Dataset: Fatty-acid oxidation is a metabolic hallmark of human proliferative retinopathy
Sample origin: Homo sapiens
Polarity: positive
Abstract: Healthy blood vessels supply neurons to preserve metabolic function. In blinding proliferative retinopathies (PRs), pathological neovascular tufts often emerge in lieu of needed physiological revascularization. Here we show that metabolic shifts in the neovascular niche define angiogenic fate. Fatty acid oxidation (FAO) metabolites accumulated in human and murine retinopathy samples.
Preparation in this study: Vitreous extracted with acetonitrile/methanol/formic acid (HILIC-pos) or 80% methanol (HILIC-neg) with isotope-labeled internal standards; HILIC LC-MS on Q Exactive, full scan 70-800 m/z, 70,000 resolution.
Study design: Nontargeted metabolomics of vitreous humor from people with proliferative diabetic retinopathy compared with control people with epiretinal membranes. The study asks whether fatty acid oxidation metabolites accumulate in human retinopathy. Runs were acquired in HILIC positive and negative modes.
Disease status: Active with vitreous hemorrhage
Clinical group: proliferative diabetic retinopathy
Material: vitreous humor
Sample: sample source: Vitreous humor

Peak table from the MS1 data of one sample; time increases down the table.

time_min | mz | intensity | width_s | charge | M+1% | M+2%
6.68 | 84.507 | 1.4e5 | 2 | - | - | -
6.68 | 104.071 | 1.4e5 | 4 | - | - | -
6.68 | 184.144 | 1.1e5 | 14 | - | - | -
6.68 | 87.398 | 9.9e4 | 3 | - | - | -
6.68 | 87.622 | 9.7e4 | 4 | - | - | -
6.69 | 421.340 | 2.6e5 | 4 | 1 | 26 | -
6.69 | 406.132 | 1.9e5 | 5 | 1 | 15 | -
6.69 | 172.133 | 1.7e5 | 5 | - | - | -
6.69 | 155.154 | 1.4e5 | 4 | - | - | -
6.70 | 774.601 | 1.4e5 | 5 | 1 | 53 | 15
6.71 | 209.092 | 9.6e5 | 3 | 1 | 9 | -
6.71 | 84.508 | 7.7e5 | 4 | - | - | -
6.71 | 192.065 | 4.4e5 | 4 | 1 | 10 | -
6.71 | 84.507 | 3.5e5 | 5 | - | - | -
6.71 | 84.619 | 3.4e5 | 4 | - | - | -
6.71 | 184.073 | 3.3e5 | 5 | 1 | 6 | -
6.71 | 84.619 | 1.6e5 | 4 | - | - | -
6.71 | 399.358 | 1.3e5 | 6 | 1 | 28 | -
6.71 | 780.551 | 5.8e5 | 4 | 1 | 55 | -
6.71 | 231.074 | 1.6e5 | 4 | - | - | -
6.71 | 84.284 | 1.4e5 | 3 | - | - | -
6.71 | 253.056 | 1.3e5 | 5 | - | - | -
6.71 | 136.076 | 1.2e5 | 5 | - | - | -
6.71 | 86.950 | 1.0e5 | 3 | - | - | -
6.71 | 783.068 | 9.6e4 | 3 | - | - | -
6.72 | 746.570 | 1.2e5 | 4 | 1 | 47 | -
6.72 | 94.065 | 9.6e4 | 6 | - | - | -
6.73 | 124.087 | 1.6e6 | 2 | - | - | -
6.73 | 130.050 | 4.0e5 | 8 | - | - | -
6.73 | 80.948 | 2.0e5 | 14 | - | - | -
6.73 | 82.945 | 9.6e4 | 6 | - | - | -
6.73 | 231.972 | 9.4e4 | 8 | - | - | -
6.74 | 329.316 | 2.5e5 | 4 | 1 | 20 | -
6.74 | 325.038 | 1.5e5 | 6 | - | - | -
6.74 | 754.535 | 1.3e5 | 5 | 1 | 44 | -
6.75 | 117.066 | 1.4e6 | 4 | 1 | 3 | -
6.75 | 732.554 | 8.4e5 | 5 | 1 | 43 | -
6.75 | 746.606 | 3.2e5 | 5 | 1 | 49 | 14
6.75 | 138.995 | 1.9e5 | 4 | - | - | -
6.75 | 184.985 | 1.7e5 | 3 | - | - | -
6.75 | 205.086 | 1.0e5 | 44 | - | - | -
6.75 | 303.884 | 9.2e4 | 3 | - | - | -
6.76 | 174.014 | 7.1e5 | 6 | 1 | 6 | -
6.76 | 144.138 | 2.2e5 | 5 | - | - | -
6.76 | 319.167 | 1.2e5 | 5 | 1 | 30 | -
6.77 | 166.086 | 5.2e5 | 2 | - | - | -
6.77 | 268.154 | 1.4e5 | 4 | 1 | 17 | -
6.77 | 158.961 | 1.3e5 | 5 | - | - | -
6.78 | 118.065 | 5.4e5 | 4 | - | - | -
6.78 | 135.003 | 5.3e5 | 17 | - | - | -
6.78 | 309.989 | 1.4e5 | 5 | - | - | -
6.78 | 174.136 | 1.1e6 | 2 | - | - | -
6.78 | 210.050 | 5.2e5 | 2 | - | - | -
6.78 | 128.131 | 4.3e5 | 2 | - | - | -
6.78 | 400.342 | 1.3e5 | 4 | - | - | -
6.78 | 520.333 | 1.3e5 | 4 | 1 | 23 | -
6.80 | 218.100 | 7.3e5 | 2 | - | - | -
6.80 | 756.552 | 3.1e5 | 6 | 1 | 48 | -
6.81 | 127.125 | 1.3e6 | 2 | - | - | -
6.81 | 393.309 | 6.3e5 | 4 | 1 | 20 | -
6.81 | 361.075 | 1.1e5 | 3 | - | - | -
6.82 | 706.538 | 3.9e5 | 4 | 1 | 43 | 9
6.82 | 371.327 | 3.5e5 | 4 | 1 | 23 | -
6.82 | 346.025 | 1.6e5 | 5 | - | - | -
6.82 | 274.086 | 1.4e5 | 5 | - | - | -
6.83 | 149.060 | 4.2e5 | 5 | 1 | 10 | -
6.83 | 131.049 | 2.6e5 | 4 | 1 | 7 | -
6.83 | 728.520 | 1.8e5 | 4 | 1 | 47 | -
6.83 | 397.111 | 1.4e5 | 3 | 1 | 22 | -
6.83 | 268.090 | 9.9e4 | 6 | - | - | -
6.84 | 263.197 | 3.1e5 | 5 | 1 | 12 | -
6.84 | 405.161 | 2.3e5 | 4 | 1 | 29 | -
6.84 | 365.105 | 1.5e5 | 4 | - | - | -
6.84 | 413.211 | 1.5e5 | 4 | 1 | 21 | -
6.84 | 126.118 | 1.4e5 | 4 | - | - | -
6.84 | 473.149 | 1.3e5 | 3 | - | - | -
6.84 | 103.054 | 9.8e4 | 4 | - | - | -
6.84 | 156.104 | 9.6e4 | 4 | - | - | -
6.84 | 364.121 | 9.5e4 | 4 | - | - | -
6.84 | 196.118 | 9.3e4 | 4 | - | - | -
6.84 | 188.068 | 9.2e4 | 3 | - | - | -
6.84 | 217.094 | 2.7e5 | 4 | - | - | -
6.84 | 157.110 | 2.2e5 | 4 | - | - | -
6.84 | 354.075 | 1.9e5 | 5 | - | - | -
6.84 | 109.092 | 1.4e5 | 4 | - | - | -
6.84 | 137.087 | 1.3e5 | 4 | - | - | -
6.84 | 174.140 | 1.0e5 | 4 | - | - | -
6.85 | 88.076 | 7.3e5 | 5 | - | - | -
6.85 | 182.081 | 5.6e5 | 2 | - | - | -
6.85 | 172.133 | 2.8e5 | 5 | 1 | 11 | 54
6.85 | 203.053 | 1.0e5 | 8 | - | - | -
6.85 | 190.144 | 1.0e5 | 4 | - | - | -
6.86 | 406.132 | 5.1e5 | 5 | 1 | 14 | -
6.86 | 128.128 | 1.5e5 | 5 | - | - | -
6.86 | 173.081 | 9.7e4 | 42 | - | - | -
6.87 | 124.087 | 1.4e6 | 3 | - | - | -
6.87 | 165.055 | 7.7e5 | 2 | - | - | -
6.89 | 161.136 | 1.3e6 | 4 | 1 | 3 | -
6.89 | 143.107 | 5.9e5 | 4 | 1 | 8 | -
6.89 | 124.112 | 2.2e5 | 6 | 1 | 10 | -
6.89 | 204.097 | 2.0e5 | 4 | - | - | -
6.89 | 125.096 | 1.8e5 | 5 | - | - | -
6.90 | 136.076 | 1.3e6 | 4 | 1 | 7 | -
6.90 | 147.044 | 1.6e5 | 4 | - | - | -
6.90 | 119.049 | 1.4e5 | 5 | - | - | -
6.91 | 124.087 | 1.6e6 | 3 | - | - | -
6.91 | 301.285 | 8.8e5 | 4 | 1 | 17 | -
6.91 | 123.044 | 2.5e5 | 4 | - | - | -
6.91 | 370.295 | 2.2e5 | 4 | 1 | 19 | -
6.91 | 372.311 | 1.8e5 | 4 | 1 | 18 | -
6.91 | 429.101 | 1.6e5 | 3 | 1 | 15 | -
6.92 | 226.951 | 8.8e5 | 5 | - | - | -
6.92 | 102.128 | 7.5e5 | 13 | - | - | -
6.92 | 122.096 | 3.1e5 | 5 | 1 | 7 | -
6.92 | 362.020 | 2.5e5 | 5 | 1 | 13 | -
6.97 | 174.149 | 1.0e6 | 4 | 1 | 9 | -
6.97 | 83.060 | 7.1e5 | 23 | - | - | -
6.97 | 135.003 | 6.1e5 | 10 | - | - | -
6.98 | 250.178 | 3.8e5 | 14 | 1 | 15 | -
6.98 | 270.978 | 2.3e5 | 9 | - | - | -
6.98 | 368.280 | 1.2e5 | 4 | 1 | 19 | -
6.99 | 124.087 | 1.3e6 | 7 | - | - | -
6.99 | 365.277 | 8.8e5 | 8 | 1 | 19 | -
6.99 | 74.060 | 8.6e5 | 5 | 1 | 3 | -
6.99 | 217.107 | 6.5e5 | 42 | - | - | -
6.99 | 149.023 | 5.9e5 | 9 | - | - | -
6.99 | 343.295 | 5.0e5 | 4 | 1 | 18 | -
6.99 | 240.232 | 9.7e4 | 5 | - | - | -
7.00 | 216.923 | 2.5e5 | 8 | - | - | -
7.00 | 147.993 | 1.2e5 | 6 | - | - | -
7.00 | 72.081 | 9.6e4 | 43 | - | - | -
7.01 | 158.154 | 5.5e5 | 5 | 1 | 9 | -
7.01 | 304.894 | 1.2e5 | 9 | - | - | -
7.01 | 564.359 | 1.0e5 | 5 | 1 | 23 | -
7.02 | 226.951 | 1.3e6 | 8 | - | - | -
7.04 | 87.055 | 5.1e5 | 23 | - | - | -
7.05 | 202.053 | 2.2e5 | 4 | 1 | 7 | -
7.05 | 139.063 | 1.4e5 | 4 | - | - | -
7.05 | 224.035 | 1.1e5 | 4 | - | - | -
7.05 | 211.119 | 1.7e5 | 4 | - | - | -
7.05 | 73.065 | 1.5e5 | 7 | - | - | -
7.06 | 90.091 | 9.2e5 | 4 | 1 | 4 | -
7.06 | 344.279 | 5.6e5 | 3 | 1 | 19 | -
7.07 | 244.053 | 1.4e5 | 5 | - | - | -
7.08 | 312.040 | 6.8e5 | 5 | 1 | 9 | -
7.08 | 329.142 | 3.6e5 | 4 | 1 | 13 | -
7.08 | 397.130 | 2.7e5 | 4 | 1 | 18 | -
7.08 | 116.082 | 2.4e5 | 6 | - | - | -
7.08 | 254.008 | 1.1e5 | 4 | - | - | -
7.08 | 192.040 | 1.0e5 | 5 | - | - | -
7.09 | 126.066 | 1.9e5 | 4 | - | - | -
7.10 | 342.264 | 2.5e5 | 4 | 1 | 22 | -
7.11 | 150.058 | 5.6e5 | 2 | - | - | -
7.11 | 150.128 | 4.6e5 | 2 | - | - | -
7.11 | 192.159 | 4.0e5 | 2 | - | - | -
7.11 | 263.196 | 2.0e5 | 5 | 1 | 18 | -
7.11 | 104.082 | 9.3e4 | 4 | - | - | -
7.12 | 214.085 | 9.9e4 | 4 | - | - | -
7.12 | 194.022 | 5.7e5 | 2 | - | - | -
7.12 | 100.076 | 4.0e5 | 6 | 1 | 6 | -
7.12 | 273.254 | 1.2e5 | 5 | 1 | 19 | -
7.12 | 799.668 | 1.1e5 | 7 | - | - | -
7.13 | 128.143 | 4.7e5 | 5 | 1 | 6 | -
7.13 | 163.133 | 4.4e5 | 14 | - | - | -
7.13 | 785.653 | 4.2e5 | 6 | 1 | 53 | -
7.14 | 150.128 | 1.2e6 | 4 | 1 | 10 | -
7.14 | 114.091 | 7.7e5 | 42 | - | - | -
7.14 | 167.093 | 4.4e5 | 2 | - | - | -
7.15 | 133.032 | 1.2e6 | 4 | 1 | 5 | 5
7.15 | 214.141 | 6.4e5 | 2 | 1 | 14 | -
7.16 | 193.163 | 1.4e6 | 3 | 1 | 5 | -
7.16 | 194.022 | 1.0e6 | 4 | 1 | 5 | 4
7.16 | 104.053 | 4.4e5 | 5 | 1 | 5 | 4
7.16 | 329.997 | 2.5e5 | 4 | 1 | 9 | -
7.16 | 86.060 | 1.5e5 | 6 | - | - | -
7.17 | 193.163 | 1.5e6 | 5 | 1 | 4 | -
7.17 | 214.141 | 9.3e5 | 3 | 1 | 10 | -
7.17 | 230.125 | 1.1e5 | 4 | - | - | -
7.18 | 174.149 | 3.2e5 | 4 | 1 | 8 | -
7.18 | 128.082 | 2.8e5 | 2 | - | - | -
7.19 | 165.113 | 5.6e5 | 3 | - | - | -
7.19 | 787.669 | 2.0e5 | 7 | 1 | 51 | 14
7.19 | 757.621 | 3.9e5 | 5 | 1 | 52 | -
7.20 | 128.082 | 5.8e5 | 3 | 1 | 6 | -
7.20 | 759.638 | 2.7e5 | 5 | 1 | 48 | 10
7.20 | 779.604 | 2.3e5 | 4 | 1 | 56 | -
7.20 | 781.620 | 1.7e5 | 4 | 1 | 50 | -
7.21 | 152.071 | 2.0e5 | 6 | - | - | -
7.21 | 397.130 | 1.2e5 | 4 | - | - | -
7.21 | 329.142 | 9.5e4 | 4 | - | - | -
7.22 | 312.041 | 5.2e5 | 6 | - | - | -
7.25 | 316.248 | 1.3e6 | 3 | 1 | 16 | -
7.25 | 114.066 | 6.7e5 | 5 | - | - | -
7.25 | 144.102 | 1.8e5 | 4 | - | - | -
7.26 | 731.606 | 9.3e5 | 5 | 1 | 47 | 11
7.26 | 102.128 | 8.7e5 | 24 | 1 | 7 | -
7.26 | 729.590 | 6.2e5 | 5 | 1 | 47 | -
7.26 | 705.591 | 9.8e4 | 4 | 1 | 46 | -
7.27 | 134.117 | 7.5e5 | 3 | 1 | 6 | 2
7.27 | 90.977 | 7.1e5 | 12 | - | - | -
7.27 | 300.155 | 2.8e5 | 6 | 1 | 14 | -
7.27 | 175.071 | 1.8e5 | 4 | - | - | -
7.28 | 165.113 | 1.6e6 | 7 | - | - | -
7.28 | 116.093 | 7.2e5 | 4 | 1 | 3 | -
7.28 | 242.925 | 1.0e5 | 5 | - | - | -
7.29 | 314.232 | 8.4e5 | 4 | 1 | 16 | -
7.29 | 104.107 | 5.9e5 | 5 | 1 | 5 | -
7.29 | 753.588 | 4.5e5 | 7 | 1 | 43 | 11
7.29 | 751.572 | 3.2e5 | 6 | 1 | 44 | -
7.29 | 270.978 | 2.9e5 | 3 | - | - | -
7.29 | 184.073 | 1.7e5 | 15 | - | - | -
7.29 | 322.137 | 1.2e5 | 5 | - | - | -
7.29 | 156.099 | 9.8e4 | 4 | - | - | -
7.30 | 703.575 | 1.2e6 | 3 | 1 | 41 | 9
7.30 | 126.066 | 2.0e5 | 3 | - | - | -
7.30 | 183.074 | 2.0e5 | 4 | - | - | -
7.30 | 258.108 | 1.0e5 | 3 | - | - | -
7.32 | 725.556 | 1.5e6 | 4 | 1 | 44 | 11
7.32 | 192.159 | 1.5e6 | 3 | 1 | 8 | -
7.32 | 214.141 | 1.1e6 | 4 | 1 | 11 | -
7.32 | 793.544 | 9.8e5 | 4 | 1 | 47 | -
7.32 | 261.131 | 1.2e5 | 4 | - | - | -
7.33 | 723.541 | 1.6e5 | 4 | 1 | 42 | -
7.34 | 668.869 | 2.3e5 | 5 | - | - | -
7.34 | 321.132 | 2.0e5 | 3 | - | - | -
7.34 | 250.051 | 1.2e5 | 6 | - | - | -
7.35 | 113.082 | 8.3e5 | 4 | - | - | -
7.35 | 413.266 | 1.4e5 | 5 | - | - | -
7.36 | 236.071 | 1.2e6 | 5 | 1 | 15 | -
7.36 | 91.980 | 9.0e5 | 5 | - | - | -
7.36 | 736.857 | 7.7e5 | 5 | 1 | 23 | -
7.36 | 185.115 | 7.4e5 | 6 | - | - | -
7.36 | 157.084 | 5.9e5 | 8 | - | - | -
7.36 | 85.051 | 3.4e5 | 5 | - | - | -
7.36 | 226.565 | 3.1e5 | 5 | - | - | -
7.36 | 305.157 | 1.8e5 | 9 | - | - | -
7.36 | 158.737 | 1.4e5 | 5 | - | - | -
7.36 | 90.730 | 1.3e5 | 5 | - | - | -
7.36 | 171.099 | 1.3e5 | 4 | - | - | -
7.36 | 301.141 | 1.2e5 | 5 | - | - | -
7.37 | 131.106 | 1.5e6 | 5 | 1 | 3 | -
7.37 | 132.003 | 8.7e5 | 6 | - | - | -
7.37 | 130.111 | 8.5e5 | 3 | - | - | -
7.37 | 227.340 | 4.8e5 | 5 | - | - | -
7.37 | 88.087 | 4.4e5 | 4 | - | - | -
7.37 | 70.540 | 3.3e5 | 4 | - | - | -
7.37 | 130.105 | 3.1e5 | 6 | - | - | -
7.37 | 239.089 | 3.0e5 | 5 | - | - | -
7.37 | 130.277 | 2.2e5 | 4 | - | - | -
7.37 | 159.192 | 2.1e5 | 4 | - | - | -
7.37 | 107.727 | 1.6e5 | 5 | - | - | -
7.38 | 771.352 | 3.7e5 | 5 | - | - | -
7.38 | 130.112 | 2.7e5 | 4 | - | - | -
7.38 | 78.094 | 2.5e5 | 5 | - | - | -
7.38 | 71.060 | 2.0e5 | 5 | - | - | -
7.38 | 199.990 | 1.9e5 | 6 | - | - | -
7.38 | 85.648 | 1.9e5 | 4 | - | - | -
7.38 | 226.561 | 1.5e5 | 5 | - | - | -
7.38 | 130.114 | 1.5e5 | 3 | - | - | -
7.38 | 93.203 | 1.3e5 | 4 | - | - | -
7.39 | 193.131 | 2.2e5 | 2 | - | - | -
7.39 | 737.358 | 1.5e5 | 3 | 2 | 119 | -
7.39 | 226.958 | 1.3e6 | 5 | - | - | -
7.39 | 86.096 | 8.5e5 | 5 | - | - | -
7.39 | 258.168 | 5.2e5 | 4 | - | - | -
7.39 | 129.052 | 2.4e5 | 10 | - | - | -
7.39 | 226.966 | 2.4e5 | 5 | - | - | -
7.39 | 208.038 | 2.0e5 | 2 | - | - | -
7.39 | 158.969 | 1.5e5 | 3 | - | - | -
7.39 | 349.183 | 1.1e5 | 5 | - | - | -
7.40 | 147.047 | 4.9e5 | 3 | - | - | -
7.40 | 164.074 | 2.0e5 | 3 | - | - | -
7.40 | 158.969 | 1.6e5 | 6 | - | - | -
7.41 | 298.165 | 1.5e5 | 3 | - | - | -
7.41 | 300.217 | 1.2e5 | 2 | - | - | -
7.42 | 332.183 | 5.0e5 | 3 | 1 | 17 | -
7.42 | 236.186 | 4.4e5 | 4 | - | - | -
7.42 | 88.076 | 3.8e5 | 2 | - | - | -
7.42 | 188.071 | 2.3e5 | 4 | - | - | -
7.42 | 400.171 | 1.8e5 | 3 | - | - | -
7.42 | 697.525 | 1.4e5 | 4 | 1 | 56 | -
7.42 | 765.513 | 1.3e5 | 4 | 1 | 35 | -
7.42 | 210.053 | 1.1e5 | 3 | - | - | -
7.43 | 288.217 | 1.1e6 | 3 | 1 | 16 | -
7.43 | 247.144 | 7.8e5 | 4 | 1 | 16 | -
7.43 | 337.113 | 2.1e5 | 4 | - | - | -
7.43 | 217.105 | 1.3e5 | 6 | - | - | -
7.43 | 123.092 | 9.6e4 | 10 | - | - | -
7.44 | 102.128 | 9.0e5 | 7 | - | - | -
7.44 | 407.116 | 9.5e4 | 5 | - | - | -
7.45 | 173.078 | 1.6e5 | 7 | - | - | -
7.45 | 286.090 | 1.0e5 | 3 | - | - | -
7.46 | 162.050 | 5.6e5 | 2 | - | - | -
7.46 | 136.048 | 1.3e5 | 7 | - | - | -
7.46 | 72.081 | 1.2e6 | 2 | - | - | -
7.46 | 118.086 | 1.1e6 | 2 | - | - | -
7.46 | 144.982 | 6.9e5 | 5 | - | - | -
7.47 | 70.065 | 1.0e5 | 5 | - | - | -
7.48 | 83.060 | 6.2e5 | 8 | - | - | -
7.48 | 173.081 | 9.5e4 | 24 | - | - | -
7.50 | 434.000 | 3.1e5 | 5 | 1 | 9 | -
7.50 | 141.959 | 1.8e5 | 15 | - | - | -
7.50 | 366.012 | 1.5e5 | 5 | - | - | -
7.51 | 501.987 | 3.9e5 | 5 | 1 | 11 | -
7.51 | 230.038 | 3.2e5 | 5 | - | - | -
7.51 | 505.073 | 1.8e5 | 4 | - | - | -
7.51 | 437.086 | 1.7e5 | 4 | - | - | -
7.51 | 308.183 | 1.3e5 | 5 | 1 | 19 | -
7.51 | 576.147 | 1.2e5 | 3 | - | - | -
7.51 | 637.962 | 1.1e5 | 5 | - | - | -
7.52 | 301.111 | 5.5e5 | 3 | 1 | 11 | -
7.52 | 174.124 | 3.7e5 | 3 | - | - | -
7.52 | 440.172 | 2.4e5 | 3 | - | - | -
7.52 | 573.061 | 2.3e5 | 3 | 1 | 13 | -
7.52 | 581.111 | 2.1e5 | 4 | - | - | -
7.52 | 513.124 | 1.6e5 | 4 | - | - | -
7.52 | 569.975 | 1.5e5 | 5 | - | - | -
7.52 | 178.024 | 1.2e5 | 5 | - | - | -
7.52 | 508.159 | 1.1e5 | 3 | - | - | -
7.53 | 309.161 | 5.4e5 | 4 | 1 | 11 | -
7.53 | 448.222 | 3.5e5 | 3 | 1 | 20 | -
7.53 | 125.130 | 2.5e5 | 4 | - | - | -
7.53 | 445.136 | 1.8e5 | 4 | - | - | -
7.53 | 79.125 | 1.8e5 | 4 | - | - | -
7.53 | 317.211 | 1.7e5 | 4 | - | - | -
7.53 | 584.197 | 1.5e5 | 3 | - | - | -
7.53 | 516.210 | 1.3e5 | 3 | 1 | 22 | -
7.53 | 169.094 | 1.3e5 | 5 | - | - | -
7.53 | 652.184 | 1.1e5 | 3 | 1 | 28 | -
7.53 | 649.098 | 9.6e4 | 4 | - | - | -
7.53 | 385.199 | 6.3e5 | 4 | 1 | 12 | -
7.53 | 141.066 | 3.7e5 | 4 | - | - | -
7.53 | 456.272 | 2.1e5 | 3 | 1 | 15 | -
7.53 | 88.112 | 1.5e5 | 7 | - | - | -
7.54 | 238.088 | 1.8e5 | 5 | - | - | -
7.54 | 151.084 | 1.7e5 | 4 | - | - | -
7.54 | 442.050 | 1.7e5 | 6 | - | - | -
7.54 | 123.055 | 1.0e5 | 4 | - | - | -
7.54 | 152.071 | 9.2e4 | 78 | - | - | -
7.55 | 102.128 | 1.5e6 | 4 | - | - | -
7.55 | 510.037 | 1.8e5 | 7 | 1 | 18 | -
7.56 | 83.060 | 6.3e5 | 11 | - | - | -
7.56 | 148.097 | 4.4e5 | 4 | 1 | 7 | -
7.56 | 182.985 | 2.6e5 | 15 | - | - | -
7.56 | 192.061 | 2.0e5 | 4 | - | - | -
7.56 | 130.086 | 1.9e5 | 6 | - | - | -
7.57 | 100.076 | 4.8e5 | 21 | - | - | -
7.57 | 159.149 | 2.6e5 | 4 | - | - | -
7.57 | 232.064 | 1.2e5 | 7 | - | - | -
7.58 | 103.131 | 9.9e4 | 9 | - | - | -
7.59 | 130.159 | 3.2e5 | 85 | - | - | -
7.59 | 232.067 | 1.2e5 | 5 | - | - | -
7.60 | 118.065 | 6.5e5 | 19 | - | - | -
7.60 | 226.069 | 1.2e5 | 4 | - | - | -
7.60 | 214.084 | 1.0e5 | 13 | - | - | -
7.60 | 250.178 | 3.9e5 | 14 | 1 | 12 | -
7.61 | 284.186 | 2.7e5 | 4 | 1 | 19 | -
7.61 | 172.094 | 1.3e5 | 7 | - | - | -
7.62 | 202.068 | 3.0e5 | 3 | - | - | -
7.62 | 280.212 | 1.9e5 | 4 | 1 | 13 | -
7.62 | 332.243 | 1.2e5 | 4 | - | - | -
7.62 | 327.116 | 1.0e5 | 3 | - | - | -
7.62 | 322.887 | 9.5e4 | 4 | - | - | -
7.63 | 236.186 | 1.5e6 | 4 | 1 | 11 | -
7.63 | 164.930 | 2.5e5 | 4 | - | - | -
7.63 | 258.168 | 2.1e5 | 4 | 1 | 13 | -
7.63 | 142.948 | 1.1e5 | 4 | - | - | -
7.63 | 232.917 | 9.3e4 | 3 | - | - | -
7.64 | 128.068 | 2.4e5 | 3 | - | - | -
7.65 | 242.925 | 9.5e5 | 3 | - | - | -
7.65 | 272.186 | 2.6e5 | 4 | 1 | 16 | -
7.65 | 174.938 | 2.0e5 | 2 | - | - | -
7.65 | 446.888 | 1.8e5 | 2 | - | - | -
7.65 | 378.900 | 1.6e5 | 3 | - | - | -
7.65 | 230.140 | 1.0e5 | 31 | - | - | -
7.66 | 106.086 | 6.1e5 | 4 | 1 | 4 | 4
7.66 | 106.951 | 1.8e5 | 4 | - | - | -
7.66 | 394.874 | 1.3e5 | 2 | - | - | -
7.66 | 478.835 | 1.2e5 | 2 | - | - | -
7.66 | 343.090 | 9.6e4 | 3 | - | - | -
7.67 | 194.139 | 1.2e6 | 4 | 1 | 7 | -
7.67 | 132.102 | 1.1e6 | 7 | 1 | 5 | -
7.67 | 258.899 | 7.5e5 | 5 | - | - | -
7.67 | 494.809 | 1.3e5 | 2 | - | - | -
7.67 | 247.129 | 1.2e5 | 4 | - | - | -
7.67 | 410.848 | 1.1e5 | 2 | - | - | -
7.67 | 76.076 | 9.7e4 | 5 | - | - | -
7.67 | 298.141 | 2.8e5 | 3 | 1 | 15 | -
7.68 | 510.783 | 1.5e5 | 7 | - | - | -
7.68 | 189.052 | 9.3e4 | 9 | - | - | -
7.69 | 118.123 | 4.2e5 | 5 | 1 | 7 | -
7.69 | 212.852 | 2.2e5 | 4 | - | - | -
7.69 | 426.822 | 1.4e5 | 8 | - | - | -
7.69 | 174.896 | 1.2e5 | 5 | - | - | -
7.70 | 190.912 | 1.1e6 | 5 | 1 | 2 | 16
7.70 | 458.770 | 5.1e5 | 3 | - | - | -
7.70 | 442.796 | 3.1e5 | 5 | - | - | -
7.70 | 526.757 | 2.9e5 | 4 | 1 | 10 | 47
7.70 | 358.834 | 2.8e5 | 5 | - | - | -
7.70 | 374.809 | 2.0e5 | 3 | - | - | -
